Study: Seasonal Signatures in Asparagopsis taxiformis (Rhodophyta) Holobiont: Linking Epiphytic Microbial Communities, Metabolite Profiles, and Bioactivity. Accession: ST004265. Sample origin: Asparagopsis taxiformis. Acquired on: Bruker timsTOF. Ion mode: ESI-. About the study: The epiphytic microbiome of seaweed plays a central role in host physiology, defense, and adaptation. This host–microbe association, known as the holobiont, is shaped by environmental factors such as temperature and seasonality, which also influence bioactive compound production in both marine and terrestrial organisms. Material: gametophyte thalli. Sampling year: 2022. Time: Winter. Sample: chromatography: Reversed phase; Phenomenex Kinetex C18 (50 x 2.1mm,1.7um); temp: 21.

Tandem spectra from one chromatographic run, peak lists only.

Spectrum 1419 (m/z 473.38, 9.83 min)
m/z (Th)|Height
473.38|999
473.28|356
473.31|258

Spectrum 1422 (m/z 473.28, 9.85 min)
m/z (Th)|Height
473.28|999
473.38|682
219.09|140
473.31|140
387.27|84

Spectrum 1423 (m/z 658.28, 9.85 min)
m/z (Th)|Height
284.26|999
448.25|906
312.29|851
428.23|740

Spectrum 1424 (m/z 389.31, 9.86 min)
m/z (Th)|Height
329.29|999

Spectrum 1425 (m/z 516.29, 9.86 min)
m/z (Th)|Height
456.28|999

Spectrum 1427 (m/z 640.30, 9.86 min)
m/z (Th)|Height
126.91|999
161.10|759
155.07|480

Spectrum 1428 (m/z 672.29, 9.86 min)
m/z (Th)|Height
284.26|999
340.33|953
339.33|933
473.28|196
428.24|176
126.90|159
512.25|153
282.29|136
469.25|136
282.27|129
448.23|123

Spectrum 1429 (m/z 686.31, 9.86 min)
m/z (Th)|Height
312.29|999
641.57|323
126.90|203
313.30|171
264.99|143
642.58|135
457.28|120
476.28|111

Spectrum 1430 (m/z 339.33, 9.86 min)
m/z (Th)|Height
339.33|999
295.27|24

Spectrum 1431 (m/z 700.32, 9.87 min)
m/z (Th)|Height
312.29|999
313.29|239
476.27|159
641.57|135
516.29|125
456.27|118
496.28|93
642.57|77
126.90|61
457.27|60
426.28|49
305.00|45
477.27|40
541.28|38
540.27|35
541.25|33
517.28|32
314.30|32
517.30|30
339.32|27
275.99|26
460.61|25

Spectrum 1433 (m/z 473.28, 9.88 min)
m/z (Th)|Height
473.28|999
473.39|564
219.09|142

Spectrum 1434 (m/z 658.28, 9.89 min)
m/z (Th)|Height
284.26|999
312.29|851
612.33|694
313.29|574
126.91|472
468.25|370

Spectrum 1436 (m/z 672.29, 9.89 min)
m/z (Th)|Height
284.26|999
339.32|401
126.90|192
488.26|169
340.33|166
468.25|142
340.33|133
428.24|126
341.34|112
474.28|100
611.33|95
489.26|93

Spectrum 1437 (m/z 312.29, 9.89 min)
m/z (Th)|Height
311.17|999

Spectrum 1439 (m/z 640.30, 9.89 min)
m/z (Th)|Height
283.26|999
126.91|241
281.25|125
307.26|123
161.10|120
162.10|118
312.29|97

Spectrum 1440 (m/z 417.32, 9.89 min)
m/z (Th)|Height
371.08|999

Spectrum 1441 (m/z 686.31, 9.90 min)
m/z (Th)|Height
312.29|999
641.57|665
540.27|150
456.27|142
516.29|140
283.27|111
496.28|83

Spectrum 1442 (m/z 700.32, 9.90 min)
m/z (Th)|Height
312.29|999
516.29|215
313.29|170
641.57|157
476.28|143
496.28|141
456.27|112
477.28|102
457.27|57
497.28|56
264.99|55
517.29|48
285.00|47
305.00|47
642.58|45
126.91|37
314.30|35
436.27|34
540.27|33
560.28|27
340.32|26
306.00|21

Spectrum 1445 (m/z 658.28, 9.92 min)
m/z (Th)|Height
312.29|999
126.91|672
169.02|319

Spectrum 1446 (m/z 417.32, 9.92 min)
m/z (Th)|Height
255.23|999

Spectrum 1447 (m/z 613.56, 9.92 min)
m/z (Th)|Height
283.26|999
284.27|177
533.35|12

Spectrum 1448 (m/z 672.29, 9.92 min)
m/z (Th)|Height
284.26|999
340.33|521
339.33|271
468.25|253
611.33|190
488.24|153
126.91|130
284.25|130
291.12|130
305.00|115

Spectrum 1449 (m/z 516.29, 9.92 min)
m/z (Th)|Height
185.16|999
498.99|890

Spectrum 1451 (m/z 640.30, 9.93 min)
m/z (Th)|Height
283.26|999
284.27|83
161.10|44
126.90|29
252.14|28

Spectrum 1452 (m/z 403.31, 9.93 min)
m/z (Th)|Height
403.27|999

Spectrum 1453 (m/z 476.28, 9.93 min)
m/z (Th)|Height
474.39|999
285.08|901
126.91|744
460.37|744

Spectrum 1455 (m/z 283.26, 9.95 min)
m/z (Th)|Height
283.26|999
265.25|6

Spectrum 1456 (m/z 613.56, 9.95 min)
m/z (Th)|Height
283.26|999
284.27|171

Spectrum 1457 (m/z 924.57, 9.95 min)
m/z (Th)|Height
283.26|999
284.27|184
126.91|16
285.27|12
312.29|12
451.35|11
738.05|10

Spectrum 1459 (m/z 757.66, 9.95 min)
m/z (Th)|Height
283.26|999
284.27|187
473.38|79
126.91|34

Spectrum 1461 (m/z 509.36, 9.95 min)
m/z (Th)|Height
509.26|999
126.90|783
166.05|783

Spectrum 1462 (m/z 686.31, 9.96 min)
m/z (Th)|Height
312.29|999
641.57|659
496.28|331
313.29|244
642.59|239
255.23|195
126.91|144
305.00|117
476.28|117
516.29|117
540.27|114
529.21|111
426.28|109

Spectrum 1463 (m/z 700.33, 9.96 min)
m/z (Th)|Height
312.29|999
313.30|257
516.29|152
641.57|144
456.27|124
476.27|108
496.28|96
305.00|73
497.28|55
560.28|52
426.28|45
457.28|44
642.58|42
517.29|38
540.27|32
477.28|30
216.99|28
489.09|24
427.28|23
285.00|21
436.26|20
264.99|18

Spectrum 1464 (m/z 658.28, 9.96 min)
m/z (Th)|Height
284.26|999
312.29|915
126.91|661

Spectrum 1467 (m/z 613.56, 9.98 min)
m/z (Th)|Height
283.26|999
284.27|209
285.27|11
534.35|11

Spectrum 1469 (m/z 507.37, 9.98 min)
m/z (Th)|Height
126.91|999

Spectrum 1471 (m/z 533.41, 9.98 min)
m/z (Th)|Height
473.39|999
474.39|376
126.90|117
533.36|89
475.40|45
475.38|33

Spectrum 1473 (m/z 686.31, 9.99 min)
m/z (Th)|Height
312.29|999
641.57|395
313.29|224
496.28|183
256.24|163
456.27|145
476.28|125
642.57|125
476.27|122
457.28|101
324.26|85
305.00|60
314.29|57
298.28|55

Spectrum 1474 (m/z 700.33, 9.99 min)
m/z (Th)|Height
312.29|999
313.29|218
641.57|195
456.27|157
476.27|150
496.28|124
516.29|106
477.28|95
540.27|62
517.29|45
642.58|45
426.28|41
305.00|34
264.99|34
126.90|33
534.81|31
436.26|30
285.00|29
405.04|25
166.40|24
184.88|24

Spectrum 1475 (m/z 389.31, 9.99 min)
m/z (Th)|Height
329.29|999

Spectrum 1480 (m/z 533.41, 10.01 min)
m/z (Th)|Height
473.38|999
474.39|467
126.91|192
475.39|130
533.35|75
475.32|43
232.92|38

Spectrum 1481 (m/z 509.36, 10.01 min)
m/z (Th)|Height
126.91|999
509.25|467

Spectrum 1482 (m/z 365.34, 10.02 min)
m/z (Th)|Height
305.20|999
365.35|856
365.17|447
306.20|221

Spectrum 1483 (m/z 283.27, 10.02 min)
m/z (Th)|Height
283.27|999
283.24|21
221.07|11
165.93|10
138.02|10
265.26|10

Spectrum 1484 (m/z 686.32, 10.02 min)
m/z (Th)|Height
312.29|999
641.57|653
642.57|244
496.29|158
456.27|145
313.29|116
436.27|107
457.20|101
476.28|90
516.29|88
187.57|83
638.60|81

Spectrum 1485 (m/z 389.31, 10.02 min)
m/z (Th)|Height
329.27|999
308.96|836

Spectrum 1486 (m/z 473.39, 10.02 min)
m/z (Th)|Height
473.38|999
473.28|188
457.35|123

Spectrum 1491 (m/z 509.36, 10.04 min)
m/z (Th)|Height
126.91|999
509.26|929
449.31|883

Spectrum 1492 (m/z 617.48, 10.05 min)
m/z (Th)|Height
601.45|999
363.19|871
531.37|853
532.37|438
617.48|336
284.27|318
285.27|283
602.45|274
602.46|274
603.46|248
364.19|186

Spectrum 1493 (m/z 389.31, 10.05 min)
m/z (Th)|Height
329.29|999

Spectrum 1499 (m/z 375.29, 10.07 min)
m/z (Th)|Height
329.29|999
126.90|799

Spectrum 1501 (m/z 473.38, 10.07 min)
m/z (Th)|Height
473.39|999
473.29|251
309.28|230

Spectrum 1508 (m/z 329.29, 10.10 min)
m/z (Th)|Height
329.29|999
283.26|178
313.25|151
284.27|101
311.28|81
314.26|67
236.10|62
313.24|46
234.65|43

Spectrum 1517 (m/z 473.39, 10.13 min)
m/z (Th)|Height
473.38|999
473.28|119

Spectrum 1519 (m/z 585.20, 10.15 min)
m/z (Th)|Height
255.23|999
126.90|304
112.99|250
533.35|198
540.27|157
253.22|140

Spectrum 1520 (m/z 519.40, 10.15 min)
m/z (Th)|Height
473.38|999
474.39|395
473.36|95
126.91|72
475.38|60
461.36|57

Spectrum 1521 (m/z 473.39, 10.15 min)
m/z (Th)|Height
473.39|999
473.28|113

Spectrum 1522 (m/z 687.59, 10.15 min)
m/z (Th)|Height
641.57|999
642.58|740
126.91|270
312.29|270
642.61|153
685.40|135

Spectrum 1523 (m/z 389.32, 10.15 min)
m/z (Th)|Height
329.29|999
331.28|859

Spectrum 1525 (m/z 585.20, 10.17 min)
m/z (Th)|Height
255.23|999
126.91|500
533.35|267
112.99|257
254.22|242
153.00|183

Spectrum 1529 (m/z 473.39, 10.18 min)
m/z (Th)|Height
473.39|999
473.28|194
458.33|143
473.36|134
219.09|113
298.77|110

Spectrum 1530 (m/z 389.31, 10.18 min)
m/z (Th)|Height
329.29|999

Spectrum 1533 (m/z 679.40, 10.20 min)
m/z (Th)|Height
126.90|999
679.40|823
164.05|201
618.48|180
301.21|164
